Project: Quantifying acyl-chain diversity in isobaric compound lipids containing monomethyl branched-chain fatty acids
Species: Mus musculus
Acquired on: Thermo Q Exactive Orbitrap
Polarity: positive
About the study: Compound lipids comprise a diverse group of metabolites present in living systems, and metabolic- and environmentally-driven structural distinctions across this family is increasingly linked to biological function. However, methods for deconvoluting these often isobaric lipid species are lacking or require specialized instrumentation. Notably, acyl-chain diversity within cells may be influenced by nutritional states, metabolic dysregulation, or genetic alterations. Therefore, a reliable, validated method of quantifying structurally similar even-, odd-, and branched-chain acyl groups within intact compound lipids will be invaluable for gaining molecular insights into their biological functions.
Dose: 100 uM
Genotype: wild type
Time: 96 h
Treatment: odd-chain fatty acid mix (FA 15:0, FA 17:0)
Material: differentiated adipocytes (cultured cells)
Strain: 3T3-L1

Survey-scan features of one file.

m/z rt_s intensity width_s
700.5495 1263 3.5e5 6
422.3260 1264 5.1e5 155
780.5901 1265 1.6e6 7
756.6344 1265 1.0e6 6
776.5573 1265 6.6e5 8
690.5423 1265 4.7e5 7
1251.8302 1265 4.0e5 7
450.3573 1266 3.3e6 161
778.6174 1266 1.5e6 6
738.5410 1267 9.4e5 7
664.5512 1267 7.0e5 8
828.6473 1267 6.8e5 14
796.5844 1267 4.5e5 7
830.6484 1268 1.1e6 7
808.6671 1268 4.8e5 8
776.6158 1269 2.4e6 7
660.5554 1269 8.3e5 6
665.5101 1269 4.9e5 6
798.5979 1269 4.6e5 9
592.5662 1269 4.1e5 6
840.6474 1270 1.2e6 7
798.6371 1270 6.6e5 10
574.5559 1270 5.5e5 6
821.6506 1271 2.2e6 6
824.6141 1271 1.4e6 8
385.2736 1271 4.2e5 5
746.6050 1271 4.0e5 6
761.6530 1271 3.8e5 6
605.5840 1272 9.0e5 6
615.5333 1272 4.1e5 6
577.4800 1273 2.7e6 6
832.2403 1273 1.7e6 6
537.4876 1273 1.5e6 6
772.6213 1273 1.4e6 10
718.5698 1273 7.9e5 15
629.5113 1274 2.8e6 7
648.5560 1274 2.6e6 6
313.2732 1274 1.6e6 6
339.2889 1274 1.5e6 6
653.5140 1274 1.5e6 5
